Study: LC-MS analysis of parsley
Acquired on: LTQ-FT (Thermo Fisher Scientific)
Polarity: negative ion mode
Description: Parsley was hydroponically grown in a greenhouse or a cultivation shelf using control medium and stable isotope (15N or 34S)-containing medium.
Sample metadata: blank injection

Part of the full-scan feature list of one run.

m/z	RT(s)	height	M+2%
229.181	4618	7.1e2	-
640.968	4621	2.3e3	-
426.982	4621	2.2e3	-
375.257	4621	1.1e3	-
408.287	4621	1.0e3	-
449.221	4621	7.9e2	-
280.983	4621	7.8e2	-
789.619	4624	1.6e3	-
422.266	4624	1.4e3	-
518.092	4624	1.3e3	-
252.075	4624	1.2e3	-
339.236	4624	1.0e3	-
560.169	4624	7.8e2	-
361.223	4624	6.8e2	-
1165.988	4626	1.2e3	-
423.278	4626	8.5e2	-
921.222	4629	1.1e3	-
957.132	4629	1.0e3	-
690.918	4632	2.2e3	-
520.216	4632	2.2e3	-
552.738	4632	1.9e3	-
368.496	4632	1.2e3	-
303.217	4632	8.4e2	-
425.186	4632	7.6e2	-
482.427	4635	1.2e3	-
449.382	4635	9.4e2	-
424.274	4635	8.4e2	-
552.756	4637	1.8e3	-
417.231	4637	1.7e3	-
467.232	4637	1.1e3	-
392.292	4637	8.1e2	-
564.281	4637	7.6e2	-
502.505	4640	1.4e3	-
368.504	4640	1.2e3	-
345.473	4640	1.0e3	-
425.196	4640	8.7e2	-
552.748	4643	2.1e3	-
1105.491	4643	1.8e3	-
474.983	4643	8.9e2	-
492.994	4648	1.9e3	-
509.984	4648	1.1e3	-
429.244	4648	9.8e2	-
404.255	4648	8.4e2	-
371.226	4651	1.5e3	-
368.509	4651	1.3e3	-
518.092	4654	1.4e3	-
554.135	4654	8.7e2	-
1381.805	4660	2.1e3	-
1105.457	4660	2.0e3	-
502.490	4660	1.4e3	-
345.465	4660	1.4e3	-
921.223	4660	1.4e3	-
425.185	4660	9.2e2	-
460.619	4660	9.1e2	-
325.143	4660	8.8e2	-
240.325	4660	8.8e2	-
560.169	4660	8.1e2	-
789.624	4662	1.9e3	-
502.496	4662	1.4e3	-
345.467	4662	1.2e3	-
750.995	4662	9.1e2	-
394.817	4662	7.9e2	-
401.237	4662	6.9e2	-
419.247	4665	9.9e2	-
285.207	4665	8.4e2	-
1265.984	4668	1.4e3	-
252.074	4668	9.0e2	-
552.732	4671	1.5e3	-
844.095	4671	7.5e2	-
331.249	4671	6.9e2	-
745.546	4674	1.0e3	-
394.976	4676	9.3e2	-
552.753	4679	2.4e3	-
1381.840	4679	1.9e3	-
502.499	4679	1.4e3	-
215.165	4679	1.3e3	-
345.470	4679	1.1e3	-
407.265	4679	9.5e2	-
520.085	4679	9.5e2	-
393.223	4679	8.9e2	-
449.382	4679	8.4e2	-
491.132	4679	8.2e2	-
424.273	4679	8.2e2	-
422.258	4682	1.2e3	-
313.238	4682	1.0e3	-
293.176	4682	1.0e3	-
368.507	4682	9.8e2	-
325.153	4682	9.1e2	-
329.233	4682	7.3e2	-
1105.480	4685	1.7e3	-
446.988	4685	1.3e3	-
921.238	4685	1.2e3	-
345.475	4685	1.1e3	-
957.135	4685	8.6e2	-
422.970	4685	7.1e2	-
484.127	4685	7.1e2	-
389.236	4688	2.3e3	-
552.760	4688	1.6e3	-
394.822	4688	8.6e2	-
565.613	4688	7.3e2	-
